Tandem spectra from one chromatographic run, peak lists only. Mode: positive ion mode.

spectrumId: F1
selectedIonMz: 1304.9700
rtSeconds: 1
mz: [683.952,684.964,685.954,701.963,702.968,703.961,704.966,711.957,713.959,1304.967]
i: [1896,398,988,10000,1603,4492,574,2354,940,2190]

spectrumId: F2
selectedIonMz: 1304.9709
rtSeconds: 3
mz: [683.950,684.955,685.953,686.956,701.961,702.961,703.961,704.963,711.957,712.964,713.957,1304.966]
i: [2074,345,830,308,10000,1304,4692,718,1975,331,876,1826]

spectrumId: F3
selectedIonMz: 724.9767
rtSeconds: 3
mz: [582.035,602.024,622.033,637.951,681.956,683.946,684.953,685.949,701.961,702.963,703.961,704.957,711.957,712.958,713.953,724.983]
i: [748,626,848,875,586,2007,613,660,10000,902,3650,599,2040,916,761,512]

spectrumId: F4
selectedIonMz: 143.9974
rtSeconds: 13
mz: [72.083,84.082,84.961,87.045,88.047,113.029]
i: [902,1967,1068,10000,359,604]

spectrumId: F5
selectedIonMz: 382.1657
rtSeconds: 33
mz: [84.962,120.081,138.023,156.033,174.044,184.028,185.032,202.039,203.042,220.049,283.098,284.100,301.108]
i: [564,325,866,1131,702,9453,806,10000,619,2947,1812,369,420]

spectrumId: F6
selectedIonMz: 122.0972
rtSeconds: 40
mz: [77.040,79.056,80.060,95.050,102.049,103.055,104.059,105.045,105.071,106.050,106.074]
i: [5215,3879,740,1500,326,8330,1022,2102,10000,335,983]

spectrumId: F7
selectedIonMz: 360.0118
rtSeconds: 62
mz: [86.098,129.102,130.089,136.074,156.079,167.097,184.108,197.980,199.982,209.098,215.994,217.994,225.986,227.105,227.986,245.144]
i: [912,1328,664,2199,920,968,832,1432,1104,1232,10000,2568,5720,672,1272,696]

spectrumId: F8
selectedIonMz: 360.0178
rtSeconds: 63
mz: [86.098,136.063,188.984,197.985,199.983,215.995,216.998,217.992,225.989,227.115,227.989,245.986,360.019]
i: [406,1565,441,1443,607,10000,675,3291,3774,408,1663,713,9272]

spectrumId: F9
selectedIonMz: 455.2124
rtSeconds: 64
mz: [116.070,128.074,132.067,133.078,136.063,195.076,196.077,223.071,224.074,232.148,294.145,322.141]
i: [1115,457,2174,572,1390,7212,557,10000,1230,477,472,778]

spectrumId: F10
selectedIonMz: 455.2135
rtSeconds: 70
mz: [116.071,195.077,196.078,213.087,223.071,224.075,232.145,294.145,322.140]
i: [1307,6567,697,546,10000,1013,433,845,740]

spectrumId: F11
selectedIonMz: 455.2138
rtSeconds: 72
mz: [116.071,195.077,196.081,213.087,223.072,224.075,294.145,322.142]
i: [1340,6230,782,349,10000,1289,963,581]

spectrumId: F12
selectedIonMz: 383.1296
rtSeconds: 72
mz: [159.092,221.013,222.016,223.029,224.033,225.028,226.029,239.025,241.038,243.037]
i: [981,3428,372,10000,942,4294,305,1771,1810,779]

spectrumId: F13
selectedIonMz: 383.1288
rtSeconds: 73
mz: [159.092,221.014,222.016,223.029,224.031,225.028,239.023,241.040,243.039]
i: [885,3474,432,10000,1277,3669,1586,1825,595]

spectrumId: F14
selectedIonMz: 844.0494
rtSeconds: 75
mz: [221.014,222.015,223.028,224.032,225.028,239.022,241.039,242.041,243.039]
i: [1046,345,10000,2068,4685,514,2202,480,839]

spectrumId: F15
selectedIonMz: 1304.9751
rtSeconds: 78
mz: [622.026,644.000,683.946,685.954,701.868,701.961,702.970,703.853,703.963,704.975,711.961,712.961,713.960,1304.972]
i: [533,417,2260,1176,342,10000,1243,368,3403,546,1908,413,906,2006]

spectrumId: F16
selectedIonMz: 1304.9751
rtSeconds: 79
mz: [683.948,685.944,701.802,701.864,701.961,702.967,703.959,704.960,711.954,713.957,714.962,1304.970]
i: [2396,609,367,495,10000,737,3096,733,1855,362,426,1782]

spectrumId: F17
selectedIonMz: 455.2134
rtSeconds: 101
mz: [84.047,116.073,161.073,166.052,195.077,196.080,223.072,224.076,232.142,294.147,316.158,322.135]
i: [485,1022,543,625,7153,637,10000,1121,753,870,473,701]

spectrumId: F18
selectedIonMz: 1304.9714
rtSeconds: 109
mz: [683.949,684.949,685.951,701.961,702.957,703.958,704.950,711.953,712.954,713.946,1304.972]
i: [2114,511,919,10000,1210,5361,575,3032,412,1097,2372]

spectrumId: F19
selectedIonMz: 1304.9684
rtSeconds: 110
mz: [681.947,683.947,684.952,685.952,701.961,702.965,703.961,711.953,712.958,713.956,1304.965]
i: [350,2363,625,1208,10000,1765,5801,1792,327,1814,1208]

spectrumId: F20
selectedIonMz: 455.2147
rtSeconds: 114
mz: [116.071,161.070,195.077,196.082,213.091,223.072,224.076,294.145,322.139]
i: [1373,359,6138,679,344,10000,1294,681,829]

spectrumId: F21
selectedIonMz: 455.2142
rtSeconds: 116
mz: [116.071,122.061,166.053,195.076,196.079,223.072,224.073,294.146,295.148,322.137]
i: [1168,338,383,5811,851,10000,1195,1182,461,606]

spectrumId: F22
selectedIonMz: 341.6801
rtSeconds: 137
mz: [81.047,84.082,86.098,95.061,110.072,111.072,120.080,122.071,155.091,156.074,166.088,169.095,207.089,212.088,221.106,224.117,235.083,246.153,249.098,252.023,253.094,261.095,267.112,270.117,278.124,281.091,306.121,324.131]
i: [439,412,1676,472,10000,537,505,651,624,488,862,450,548,472,478,738,575,467,765,510,743,461,418,472,537,602,1449,884]

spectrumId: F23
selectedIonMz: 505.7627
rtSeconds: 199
mz: [103.055,120.081,121.084,147.112,199.108,215.138,227.104,249.126,258.145,267.151,276.158,277.117,295.142,373.207,374.212,474.258]
i: [384,10000,786,600,1241,958,850,602,947,1373,523,645,407,2605,372,815]

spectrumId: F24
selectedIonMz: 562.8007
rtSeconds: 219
mz: [70.067,86.097,120.082,151.038,155.046,169.133,172.072,183.150,186.123,189.088,197.129,199.074,211.145,214.121,215.140,216.143,217.082,241.096,298.144,311.171,316.148,343.119,353.107,370.135,371.132,442.207,485.169,503.162]
i: [1219,385,443,1002,406,638,938,975,524,371,368,325,385,847,10000,1427,779,337,325,478,349,390,409,526,318,380,313,411]

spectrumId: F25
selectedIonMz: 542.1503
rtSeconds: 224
mz: [86.098,120.082,132.959,136.077,143.117,171.114,253.196,263.136,269.195,343.141,367.129,373.146,385.146,386.152,403.157,404.160,421.167,422.170,423.174,439.178,485.151,486.163,501.127,502.125,503.161,507.132,519.134,520.133]
i: [829,928,673,621,471,682,546,682,607,631,475,1234,5381,1982,8838,1544,10000,2406,913,480,2175,490,3408,1182,2556,574,1982,584]

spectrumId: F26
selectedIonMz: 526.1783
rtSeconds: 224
mz: [120.083,173.130,288.143,369.182,387.186,388.190,405.195,406.204,423.205,449.295,467.141,485.151,486.150,487.158,503.163,504.165,505.160]
i: [446,329,357,317,1345,400,1053,490,702,317,702,5288,1169,573,10000,2600,1259]

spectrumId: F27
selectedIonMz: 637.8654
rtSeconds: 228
mz: [70.067,86.098,136.076,159.091,171.149,175.120,185.164,199.145,199.181,200.184,207.064,213.160,227.176,228.179,230.114,235.144,256.146,263.140,277.155,284.137,312.232,326.245,327.252,344.186,385.186,387.196,425.312,590.305]
i: [1003,3494,1893,841,1682,1339,779,1300,7725,1339,583,1326,10000,1060,667,742,1307,633,654,1479,607,3467,685,1031,690,794,740,859]

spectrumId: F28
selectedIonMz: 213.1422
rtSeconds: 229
mz: [69.049,84.960,90.904,95.007,97.002,100.020,111.038,113.017,127.032,129.048,130.049,131.028,131.930,145.043,148.056,149.942,151.936,179.099,195.094,195.130,196.134,197.107,213.142]
i: [433,1495,1327,1951,371,367,7773,3630,2070,10000,725,2061,951,4016,367,349,349,1132,486,2561,456,385,2441]

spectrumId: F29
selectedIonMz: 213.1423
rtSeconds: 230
mz: [84.963,90.905,92.901,95.007,96.010,111.038,112.040,113.017,127.033,128.035,129.049,130.049,131.028,131.929,145.044,149.940,151.071,177.084,179.101,195.131,196.133,197.112,213.142]
i: [994,2205,609,3787,514,8047,629,3210,3894,635,10000,730,2947,1819,5151,1251,521,1305,1460,2603,548,1169,2800]

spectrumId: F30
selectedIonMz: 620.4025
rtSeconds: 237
mz: [125.992,289.943,290.931,311.947,331.956,333.952,351.959,353.955,373.967,391.975,393.972,395.967,413.977,415.974,416.960,455.987,457.986,475.993,477.990,478.989,540.007,541.010,558.018,559.024,602.027]
i: [315,484,353,319,1108,346,899,391,365,308,1945,413,1622,945,411,1843,638,2240,3718,405,10000,1210,3391,338,327]

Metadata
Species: Acinonyx jubatus
Mass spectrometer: maXis
Health: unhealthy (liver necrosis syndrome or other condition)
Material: feces
Data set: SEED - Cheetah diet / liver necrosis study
